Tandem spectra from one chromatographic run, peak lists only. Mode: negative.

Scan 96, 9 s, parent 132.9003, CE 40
m/e	Relative %
97.931	3
132.900	100

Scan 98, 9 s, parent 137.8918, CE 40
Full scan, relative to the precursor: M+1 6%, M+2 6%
m/e	Relative %
65.084	3
100.926	5
108.022	4
137.892	100

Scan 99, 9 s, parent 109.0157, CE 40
m/e	Relative %
52.702	6
66.010	11
70.826	5
109.016	100

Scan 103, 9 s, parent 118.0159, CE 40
m/e	Relative %
66.010	4
90.010	13
100.926	100
118.016	37

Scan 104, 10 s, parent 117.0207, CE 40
m/e	Relative %
99.926	100
117.021	10

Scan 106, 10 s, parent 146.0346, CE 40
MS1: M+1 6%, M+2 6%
m/e	Relative %
61.988	100
66.010	47
123.997	8
146.037	12

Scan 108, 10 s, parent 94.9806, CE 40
m/e	Relative %
72.895	6
76.970	100
94.981	72

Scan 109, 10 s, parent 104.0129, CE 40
m/e	Relative %
104.013	100

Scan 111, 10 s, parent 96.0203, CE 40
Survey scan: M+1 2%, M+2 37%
m/e	Relative %
50.125	11
50.561	11
54.549	12
61.532	12
64.422	11
79.358	15
96.021	100

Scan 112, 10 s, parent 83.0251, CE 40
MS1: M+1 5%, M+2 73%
m/e	Relative %
65.062	9
83.025	100

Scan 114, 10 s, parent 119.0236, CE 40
m/e	Relative %
60.975	10
61.988	38
66.010	87
71.966	7
76.970	89
92.013	23
93.021	21
94.981	22
99.926	12
101.924	100

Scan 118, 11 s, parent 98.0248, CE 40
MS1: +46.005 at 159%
m/e	Relative %
89.049	8
92.492	7
98.025	100

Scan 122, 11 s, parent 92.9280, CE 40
m/e	Relative %
65.015	100
66.010	76
69.997	8
92.928	48

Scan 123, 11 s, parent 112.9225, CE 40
m/e	Relative %
58.026	4
68.996	100
94.090	5
112.923	16

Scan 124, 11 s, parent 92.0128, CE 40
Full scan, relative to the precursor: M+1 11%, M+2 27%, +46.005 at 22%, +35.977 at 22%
m/e	Relative %
62.037	23
65.015	89
66.010	100

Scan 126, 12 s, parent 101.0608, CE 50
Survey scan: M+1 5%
m/e	Relative %
68.982	3
101.061	100

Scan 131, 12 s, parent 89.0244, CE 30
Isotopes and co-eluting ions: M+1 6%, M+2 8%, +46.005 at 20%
m/e	Relative %
64.708	6
75.437	7
89.024	100

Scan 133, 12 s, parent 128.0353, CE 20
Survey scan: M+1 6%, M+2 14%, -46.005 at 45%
m/e	Relative %
99.994	8
128.035	100

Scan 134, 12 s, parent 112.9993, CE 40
m/e	Relative %
68.996	100
112.999	25

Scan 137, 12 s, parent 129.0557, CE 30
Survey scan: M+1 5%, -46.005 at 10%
m/e	Relative %
58.713	30
72.338	36
129.056	100

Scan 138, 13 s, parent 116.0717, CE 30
m/e	Relative %
99.926	100
116.072	32

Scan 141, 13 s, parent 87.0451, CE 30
m/e	Relative %
54.658	14
58.781	13
60.977	14
63.708	12
87.045	100

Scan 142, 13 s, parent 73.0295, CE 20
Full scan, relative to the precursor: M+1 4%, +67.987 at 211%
m/e	Relative %
51.833	90
67.462	100

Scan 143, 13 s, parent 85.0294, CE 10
m/e	Relative %
61.968	9
85.029	100

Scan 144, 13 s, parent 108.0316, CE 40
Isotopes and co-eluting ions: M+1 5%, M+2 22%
m/e	Relative %
58.596	18
62.371	17
63.601	15
66.010	100
108.031	76

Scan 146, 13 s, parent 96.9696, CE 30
m/e	Relative %
78.959	100
96.970	64

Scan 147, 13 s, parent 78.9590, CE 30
m/e	Relative %
53.283	20
62.049	20
68.706	20
74.927	26
78.959	100

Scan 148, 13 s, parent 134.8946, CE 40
m/e	Relative %
66.010	2
93.021	1
99.926	4
108.032	1
134.895	100

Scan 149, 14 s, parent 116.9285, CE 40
m/e	Relative %
90.010	14
100.926	100

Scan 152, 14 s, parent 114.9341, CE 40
m/e	Relative %
71.013	1
71.051	1
77.001	1
84.939	2
86.954	1
97.931	21
99.926	4
114.934	100

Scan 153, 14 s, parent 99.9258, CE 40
m/e	Relative %
73.915	3
99.926	100

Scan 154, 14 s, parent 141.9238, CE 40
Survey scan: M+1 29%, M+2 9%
m/e	Relative %
59.014	20
60.017	20
99.926	34
115.945	2
141.924	100

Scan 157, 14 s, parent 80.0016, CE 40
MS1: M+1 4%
m/e	Relative %
80.002	100

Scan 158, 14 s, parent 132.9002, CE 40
m/e	Relative %
66.010	3
89.996	3
97.931	4
111.136	2
132.900	100

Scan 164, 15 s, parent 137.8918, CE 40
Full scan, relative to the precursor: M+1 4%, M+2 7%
m/e	Relative %
78.968	3
100.926	4
108.021	3
137.892	100

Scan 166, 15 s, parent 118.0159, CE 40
m/e	Relative %
90.010	6
100.926	100
118.015	8

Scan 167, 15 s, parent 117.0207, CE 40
m/e	Relative %
99.926	100
117.021	10

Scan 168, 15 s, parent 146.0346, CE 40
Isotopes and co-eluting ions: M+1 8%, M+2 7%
m/e	Relative %
61.988	81
66.010	100
92.013	16
93.021	12
118.016	31
119.024	26
146.036	94

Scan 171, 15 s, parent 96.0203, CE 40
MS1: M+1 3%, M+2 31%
m/e	Relative %
95.980	13
96.009	66
96.020	100

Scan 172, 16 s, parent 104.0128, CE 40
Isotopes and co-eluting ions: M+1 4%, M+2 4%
m/e	Relative %
60.713	5
75.823	5
81.979	6
104.013	100

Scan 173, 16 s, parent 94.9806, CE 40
m/e	Relative %
76.970	100
94.981	90

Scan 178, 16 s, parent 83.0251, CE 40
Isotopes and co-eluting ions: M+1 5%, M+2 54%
m/e	Relative %
82.954	21
83.013	15
83.025	100

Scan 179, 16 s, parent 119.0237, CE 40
m/e	Relative %
60.975	16
61.988	34
66.010	91
76.970	100
92.013	18
93.021	24
94.981	27
99.926	15
101.007	17
101.924	77
101.930	16
101.932	13
105.961	7

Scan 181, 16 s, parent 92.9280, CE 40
m/e	Relative %
65.015	95
66.010	61
92.928	100

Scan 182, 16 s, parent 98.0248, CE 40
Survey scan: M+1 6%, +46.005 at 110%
m/e	Relative %
55.044	7
71.934	8
98.025	100

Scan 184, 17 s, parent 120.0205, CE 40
m/e	Relative %
61.988	73
66.010	16
93.021	100

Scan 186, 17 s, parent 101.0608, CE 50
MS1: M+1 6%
m/e	Relative %
72.104	3
101.061	100

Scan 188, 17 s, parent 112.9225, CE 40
m/e	Relative %
51.017	5
62.974	5
65.890	6
68.996	100
112.923	18

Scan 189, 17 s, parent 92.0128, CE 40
m/e	Relative %
65.015	95
66.010	100
68.322	29

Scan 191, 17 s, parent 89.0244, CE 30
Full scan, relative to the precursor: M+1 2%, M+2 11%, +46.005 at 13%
m/e	Relative %
65.468	8
81.178	9
89.024	100

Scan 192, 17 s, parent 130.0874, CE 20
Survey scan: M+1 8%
m/e	Relative %
91.006	3
130.087	100

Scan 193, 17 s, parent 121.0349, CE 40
m/e	Relative %
61.989	61
65.014	16
66.010	15
94.018	21
94.025	43
121.036	100

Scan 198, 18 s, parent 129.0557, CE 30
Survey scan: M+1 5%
m/e	Relative %
55.910	24
116.850	24
129.056	100

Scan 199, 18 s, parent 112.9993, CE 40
m/e	Relative %
68.996	100
113.000	23

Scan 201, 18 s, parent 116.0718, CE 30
m/e	Relative %
99.926	100
116.072	34

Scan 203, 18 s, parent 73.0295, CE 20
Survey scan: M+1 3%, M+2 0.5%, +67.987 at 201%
m/e	Relative %
66.518	100

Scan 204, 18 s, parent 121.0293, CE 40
m/e	Relative %
65.015	14
94.018	12
94.024	27
121.029	100

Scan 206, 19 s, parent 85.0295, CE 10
m/e	Relative %
77.842	10
85.030	100

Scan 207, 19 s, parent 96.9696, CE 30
m/e	Relative %
78.959	100
96.970	60

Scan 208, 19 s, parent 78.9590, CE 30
m/e	Relative %
52.136	18
54.456	19
63.921	18
78.959	100

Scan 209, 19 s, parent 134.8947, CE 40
m/e	Relative %
66.010	2
93.021	1
99.926	5
108.032	1
134.895	100

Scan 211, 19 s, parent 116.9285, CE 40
m/e	Relative %
74.025	4
90.010	6
100.926	100

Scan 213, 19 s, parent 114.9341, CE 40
m/e	Relative %
84.939	3
97.931	22
99.926	5
103.929	1
114.934	100

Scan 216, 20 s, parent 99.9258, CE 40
m/e	Relative %
51.657	3
61.082	3
67.333	3
99.926	100

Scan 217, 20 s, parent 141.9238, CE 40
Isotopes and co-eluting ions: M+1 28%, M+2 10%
m/e	Relative %
59.014	21
60.017	23
99.926	44
141.924	100

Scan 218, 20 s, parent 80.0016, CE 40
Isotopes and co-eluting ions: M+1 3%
m/e	Relative %
80.002	100

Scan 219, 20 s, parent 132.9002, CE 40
m/e	Relative %
66.010	3
91.031	2
97.931	4
132.900	100

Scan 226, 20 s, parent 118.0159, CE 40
m/e	Relative %
90.010	5
100.926	100
118.015	7

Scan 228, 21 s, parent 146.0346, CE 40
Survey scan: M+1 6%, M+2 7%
m/e	Relative %
61.989	29
66.010	100
92.013	15
117.989	6
118.016	26
119.024	22
126.966	7
146.036	83

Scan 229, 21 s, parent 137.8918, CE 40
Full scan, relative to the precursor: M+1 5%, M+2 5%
m/e	Relative %
90.921	2
100.926	4
137.892	100

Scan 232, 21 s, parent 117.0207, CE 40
m/e	Relative %
99.926	100
117.021	7

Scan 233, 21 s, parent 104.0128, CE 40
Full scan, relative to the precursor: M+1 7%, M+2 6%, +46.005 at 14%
m/e	Relative %
59.988	5
68.708	4
104.013	100

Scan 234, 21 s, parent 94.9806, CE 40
m/e	Relative %
76.970	96
93.059	9
94.981	100

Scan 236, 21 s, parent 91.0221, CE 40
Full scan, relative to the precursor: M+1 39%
m/e	Relative %
59.967	9
74.991	100
78.996	5
91.022	95

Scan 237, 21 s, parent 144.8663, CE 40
m/e	Relative %
52.061	4
66.010	18
118.015	5
144.866	100

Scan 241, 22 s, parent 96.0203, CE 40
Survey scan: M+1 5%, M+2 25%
m/e	Relative %
54.255	9
96.020	100

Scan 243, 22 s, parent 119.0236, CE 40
m/e	Relative %
59.893	5
60.975	6
61.988	7
66.010	45
76.970	67
92.013	11
93.021	12
94.981	24
99.926	10
101.007	13
101.924	100

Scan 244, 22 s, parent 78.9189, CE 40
m/e	Relative %
61.640	5
78.919	100

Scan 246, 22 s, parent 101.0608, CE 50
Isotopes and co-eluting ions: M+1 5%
m/e	Relative %
77.913	3
101.061	100

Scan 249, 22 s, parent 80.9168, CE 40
m/e	Relative %
80.917	100

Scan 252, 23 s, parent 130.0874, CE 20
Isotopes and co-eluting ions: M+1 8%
m/e	Relative %
77.552	3
111.266	3
130.087	100

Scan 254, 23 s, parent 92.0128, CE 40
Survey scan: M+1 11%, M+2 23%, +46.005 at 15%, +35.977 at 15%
m/e	Relative %
65.015	55
66.010	100
72.007	30

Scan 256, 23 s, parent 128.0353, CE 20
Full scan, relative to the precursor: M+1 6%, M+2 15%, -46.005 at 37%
m/e	Relative %
84.236	4
119.569	5
128.035	100

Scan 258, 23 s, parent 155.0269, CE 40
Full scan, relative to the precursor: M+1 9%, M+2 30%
m/e	Relative %
95.050	1
119.050	1
155.027	100

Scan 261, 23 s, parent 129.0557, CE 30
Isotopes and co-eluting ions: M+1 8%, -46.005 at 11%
m/e	Relative %
128.993	45
129.040	15
129.045	16
129.055	100
129.092	59

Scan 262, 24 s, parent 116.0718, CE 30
m/e	Relative %
99.926	100
116.072	41

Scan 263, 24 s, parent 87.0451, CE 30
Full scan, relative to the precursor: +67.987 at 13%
m/e	Relative %
57.148	16
65.830	15
87.045	100

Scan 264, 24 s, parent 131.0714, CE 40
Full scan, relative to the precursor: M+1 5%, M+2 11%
m/e	Relative %
57.040	9
103.077	11
131.072	100

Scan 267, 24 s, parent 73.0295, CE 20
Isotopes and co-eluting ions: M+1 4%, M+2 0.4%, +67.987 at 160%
m/e	Relative %
73.199	100

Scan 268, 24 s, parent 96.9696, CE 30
m/e	Relative %
69.035	25
78.959	100
96.970	65

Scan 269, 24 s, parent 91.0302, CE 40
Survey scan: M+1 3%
m/e	Relative %
50.004	16
74.991	31
91.030	100

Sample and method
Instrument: Thermo Orbitrap Exploris 120
Run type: pooled QC
Sample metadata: material: Colon; chromatography: HILIC; Atlantis Premier BEH Z-HILIC Column (2.1 × 100 mm, 1.7 μm)
Data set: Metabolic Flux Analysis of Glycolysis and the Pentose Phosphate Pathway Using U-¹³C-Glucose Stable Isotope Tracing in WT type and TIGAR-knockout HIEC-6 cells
